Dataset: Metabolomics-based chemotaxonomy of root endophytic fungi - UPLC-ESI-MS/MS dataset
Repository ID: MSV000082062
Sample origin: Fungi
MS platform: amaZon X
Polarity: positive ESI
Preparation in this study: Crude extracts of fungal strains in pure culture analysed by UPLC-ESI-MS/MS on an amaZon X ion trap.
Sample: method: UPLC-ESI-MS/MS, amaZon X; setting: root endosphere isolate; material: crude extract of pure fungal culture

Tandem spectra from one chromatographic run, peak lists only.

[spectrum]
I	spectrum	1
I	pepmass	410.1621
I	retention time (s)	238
n;mz;relative abundance
1;283.138;999
2;190.049;490
3;162.100;307
4;391.119;288
5;390.150;275
6;284.182;182
7;289.037;160
8;392.104;102
9;363.148;68
10;134.073;64
11;393.166;64
12;191.035;51
13;379.143;46
14;381.139;34
15;394.091;34
16;349.074;34
17;177.170;32
18;380.156;31

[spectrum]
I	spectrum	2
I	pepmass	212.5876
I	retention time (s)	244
n;mz;relative abundance
1;195.044;999
2;194.140;586
3;148.147;455
4;192.073;420
5;136.959;273
6;138.084;250
7;168.128;233
8;183.145;191
9;193.097;189
10;133.174;153
11;114.028;148
12;149.927;130
13;146.959;128
14;125.151;116
15;175.053;95
16;164.898;81

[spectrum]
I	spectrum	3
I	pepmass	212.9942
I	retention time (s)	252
n;mz;relative abundance
1;195.010;999
2;183.179;835
3;193.084;775
4;186.150;391
5;185.057;309
6;194.112;270
7;199.772;259
8;114.121;236
9;133.022;224
10;143.153;191
11;166.063;188
12;169.212;171
13;193.825;159
14;151.944;152
15;155.053;111
16;193.227;107
17;167.115;107

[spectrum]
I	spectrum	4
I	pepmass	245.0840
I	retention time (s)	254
n;mz;relative abundance
1;217.056;999
2;226.064;865
3;120.078;757
4;227.106;412
5;225.057;339
6;215.090;240
7;197.052;213
8;198.171;154
9;216.010;147
10;187.039;128
11;242.928;118
12;185.109;107
13;147.028;93
14;129.951;91
15;144.098;87
16;179.108;87
17;220.897;86
18;181.049;78

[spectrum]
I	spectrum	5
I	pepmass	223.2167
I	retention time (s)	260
n;mz;relative abundance
1;205.060;999
2;203.009;646
3;212.272;553
4;161.116;410
5;163.123;385
6;204.157;352
7;137.121;268
8;165.132;246
9;162.026;223
10;181.100;183
11;178.029;163
12;187.138;157
13;152.147;140
14;191.053;133
15;126.115;130
16;143.022;126
17;139.174;110
18;162.182;110

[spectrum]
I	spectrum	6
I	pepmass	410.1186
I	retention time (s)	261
n;mz;relative abundance
1;283.160;999
2;190.057;596
3;162.088;314
4;391.104;304
5;284.193;189
6;390.139;158
7;289.108;132
8;392.129;124
9;376.141;91
10;134.112;67
11;393.146;64
12;191.061;60
13;380.116;56
14;365.064;52
15;379.158;47
16;144.082;46
17;381.115;45
18;363.216;39

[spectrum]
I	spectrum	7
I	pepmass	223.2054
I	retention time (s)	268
n;mz;relative abundance
1;163.116;999
2;205.050;468
3;203.014;330
4;165.132;330
5;179.059;304
6;159.146;284
7;164.072;224
8;147.037;186
9;181.038;167
10;176.957;167
11;178.071;148
12;203.932;140
13;195.026;129
14;164.909;115
15;118.985;105
16;133.022;101
17;151.014;91
18;183.113;86

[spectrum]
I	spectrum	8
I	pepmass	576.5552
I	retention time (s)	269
n;mz;relative abundance
1;461.236;999
2;326.191;963
3;251.110;480
4;211.135;364
5;462.218;224
6;183.177;198
7;223.139;125
8;439.244;114
9;327.173;102
10;252.112;78
11;330.160;53
12;212.096;51
13;392.217;49
14;433.257;49
15;463.252;48
16;178.167;40
17;558.214;38
18;440.214;27

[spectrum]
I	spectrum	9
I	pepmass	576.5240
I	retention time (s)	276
n;mz;relative abundance
1;326.164;999
2;461.246;996
3;251.123;588
4;211.134;404
5;462.250;346
6;183.137;214
7;327.216;178
8;559.049;110
9;439.260;106
10;561.304;61
11;433.162;60
12;557.995;56
13;252.067;55
14;557.161;54
15;184.185;49
16;463.237;44
17;529.966;43
18;444.317;42

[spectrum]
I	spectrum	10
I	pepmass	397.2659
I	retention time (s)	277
n;mz;relative abundance
1;265.077;999
2;247.021;154
3;266.053;151
4;248.095;34
5;381.024;29
6;379.996;22
7;378.065;19
8;267.083;18
9;376.166;12
10;171.039;12
11;380.183;11
12;309.948;11
13;286.147;11
14;350.928;11

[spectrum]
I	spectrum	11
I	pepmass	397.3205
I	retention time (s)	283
n;mz;relative abundance
1;265.060;999
2;378.094;292
3;247.006;177
4;379.198;159
5;380.193;135
6;266.055;113
7;283.121;108
8;377.237;73
9;310.099;67
10;352.010;57
11;274.247;46
12;270.111;42
13;381.118;42
14;365.143;38
15;367.178;37
16;271.211;37
17;275.021;36
18;365.983;33

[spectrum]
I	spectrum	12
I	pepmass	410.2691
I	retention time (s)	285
n;mz;relative abundance
1;283.168;999
2;190.041;552
3;391.144;328
4;162.078;296
5;284.161;229
6;289.044;185
7;390.131;121
8;134.146;112
9;392.091;107
10;393.039;90
11;191.024;72
12;363.089;67
13;376.088;52
14;379.167;46
15;347.115;45
16;381.174;43
17;212.961;37
18;297.051;34

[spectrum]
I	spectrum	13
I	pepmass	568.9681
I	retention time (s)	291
n;mz;relative abundance
1;230.098;999
2;329.123;158
3;550.212;97
4;231.132;88
5;551.079;87
6;549.095;86
7;545.174;83
8;213.012;75
9;527.400;74
10;453.241;72
11;406.128;67
12;228.087;62
13;423.167;58
14;502.752;57
15;496.206;57
16;531.260;57
17;562.553;54
18;549.428;50

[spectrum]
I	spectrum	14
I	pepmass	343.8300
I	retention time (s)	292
n;mz;relative abundance
1;229.148;999
2;278.077;591
3;230.188;163
4;325.141;161
5;299.027;121
6;315.026;90
7;326.058;79
8;324.082;73
9;318.910;64
10;327.083;59
11;300.032;52
12;316.031;50
13;250.990;39
14;296.071;37
15;297.131;35
16;183.111;35
17;301.081;35
18;264.113;34

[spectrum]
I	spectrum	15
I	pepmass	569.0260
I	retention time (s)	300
n;mz;relative abundance
1;549.921;999
2;551.031;625
3;548.896;548
4;230.063;543
5;552.032;396
6;539.885;338
7;511.957;242
8;549.234;192
9;535.111;182
10;505.154;181
11;507.023;170
12;550.189;169
13;532.070;162
14;512.769;141
15;521.877;127
16;231.068;126
17;545.154;123
18;540.169;121

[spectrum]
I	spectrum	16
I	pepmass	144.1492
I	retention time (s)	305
n;mz;relative abundance
1;113.982;999
2;113.809;612
3;124.237;329
4;101.022;248
5;128.052;177

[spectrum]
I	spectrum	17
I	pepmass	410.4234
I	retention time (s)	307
n;mz;relative abundance
1;283.147;999
2;190.064;607
3;391.122;339
4;162.059;288
5;289.018;280
6;284.166;226
7;134.145;121
8;393.127;94
9;392.064;86
10;363.093;67
11;394.111;50
12;191.031;48
13;352.089;42
14;336.082;39
15;340.015;39
16;144.128;30
17;392.315;30
18;307.142;28

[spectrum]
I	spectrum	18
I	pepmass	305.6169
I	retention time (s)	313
n;mz;relative abundance
1;274.926;999
2;287.026;339
3;286.096;303
4;240.955;269
5;273.145;252
6;289.072;158
7;288.125;153
8;275.948;135
9;160.031;82
10;234.032;77
11;277.156;76
12;258.920;73
13;275.132;71
14;280.809;70
15;262.013;67
16;165.129;63
17;258.095;62
18;260.074;58

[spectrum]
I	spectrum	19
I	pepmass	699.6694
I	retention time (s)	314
n;mz;relative abundance
1;679.801;999
2;681.992;698
3;681.144;662
4;680.809;656
5;654.001;613
6;681.699;599
7;682.878;591
8;680.261;545
9;636.007;482
10;682.459;451
11;332.053;441
12;668.236;440
13;609.860;390
14;572.846;383
15;600.073;374
16;664.894;373
17;567.205;351
18;612.460;341

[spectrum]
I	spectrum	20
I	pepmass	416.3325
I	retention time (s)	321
n;mz;relative abundance
1;414.274;999
2;398.323;983
3;387.069;861
4;396.248;540
5;397.187;510
6;399.273;409
7;388.176;309
8;400.290;261
9;302.111;247
10;326.149;245
11;213.107;244
12;351.864;234
13;233.180;196
14;159.137;175
15;271.150;171
16;216.209;147
17;282.111;146
18;354.084;138

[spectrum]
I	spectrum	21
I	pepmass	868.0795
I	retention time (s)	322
n;mz;relative abundance
1;866.459;999
2;850.491;698
3;720.426;563
4;722.405;460
5;721.392;379
6;851.471;335
7;412.285;244
8;723.392;157
9;414.308;87
10;413.294;85
11;380.213;31
12;415.325;26
13;575.355;24
14;394.278;23
15;724.427;22
16;838.522;18
17;704.367;18
18;644.054;11

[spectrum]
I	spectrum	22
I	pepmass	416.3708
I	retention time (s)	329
n;mz;relative abundance
1;414.275;999
2;398.243;553
3;399.092;446
4;397.090;369
5;396.293;328
6;367.037;178
7;384.132;164
8;387.096;156
9;399.275;153
10;400.254;148
11;371.224;145
12;336.130;132
13;370.265;131
14;387.972;127
15;380.405;118
16;325.027;115
17;372.160;109
18;381.237;102

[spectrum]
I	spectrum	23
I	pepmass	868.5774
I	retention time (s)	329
n;mz;relative abundance
1;722.429;999
2;723.372;420
3;414.335;275
4;724.393;146
5;866.443;100
6;850.406;66
7;722.640;61
8;415.356;54
9;576.371;51
10;720.508;47
11;851.440;29
12;378.335;26
13;396.350;25
14;721.589;15
15;850.557;14
16;852.478;12
17;398.281;12
18;724.604;12

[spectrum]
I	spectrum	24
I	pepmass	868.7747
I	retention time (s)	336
n;mz;relative abundance
1;850.483;999
2;851.433;477
3;852.396;167
4;722.420;130
5;723.394;53
6;866.389;41
7;414.321;41
8;378.305;26
9;412.305;26
10;704.305;25
11;394.316;25
12;808.411;24
13;398.285;20
14;724.367;20
15;720.379;20
16;850.862;18
17;396.274;15
18;724.679;13

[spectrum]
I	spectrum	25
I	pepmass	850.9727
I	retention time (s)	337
n;mz;relative abundance
1;704.416;999
2;705.363;509
3;396.300;192
4;706.361;154
5;397.310;45
6;558.402;32
7;378.289;22
8;559.309;18
9;379.308;15
10;704.870;14
11;398.277;13

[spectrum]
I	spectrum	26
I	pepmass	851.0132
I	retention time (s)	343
n;mz;relative abundance
1;704.431;999
2;705.366;560
3;706.419;320
4;396.331;262
5;364.332;109
6;380.335;76
7;397.340;73
8;398.311;63
9;378.286;61
10;558.372;50
11;379.294;46
12;365.291;44
13;834.401;40
14;707.418;31
15;835.413;24
16;688.351;21
17;672.306;20
18;746.386;13

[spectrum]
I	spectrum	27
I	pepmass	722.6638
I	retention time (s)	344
n;mz;relative abundance
1;704.406;999
2;705.364;498
3;706.352;140
4;576.333;112
5;414.296;83
6;560.340;65
7;720.343;64
8;577.337;42
9;253.211;42
10;558.348;39
11;398.298;39
12;396.341;37
13;578.321;32
14;415.287;30
15;574.320;30
16;394.335;20
17;703.213;19
18;378.305;18

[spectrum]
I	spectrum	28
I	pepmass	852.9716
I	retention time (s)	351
n;mz;relative abundance
1;706.388;999
2;707.360;423
3;398.316;224
4;708.416;96
5;399.300;50
6;380.370;25
7;560.475;21
8;366.315;12
9;561.294;11

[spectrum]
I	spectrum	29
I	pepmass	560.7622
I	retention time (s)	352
n;mz;relative abundance
1;398.326;999
2;399.297;573
3;380.272;437
4;366.423;239
5;400.398;162
6;258.241;82
7;412.240;70
8;380.448;70
9;182.022;64
10;169.053;56
11;338.179;40
12;204.084;39
13;384.396;35
14;190.959;31
15;253.272;31
16;156.083;26
17;227.083;19
18;400.208;16

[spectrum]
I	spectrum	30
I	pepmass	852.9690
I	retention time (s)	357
n;mz;relative abundance
1;706.419;999
2;707.383;356
3;398.309;210
4;708.368;121
5;399.343;69
6;560.380;39
7;380.422;18
8;561.309;18
9;850.454;10
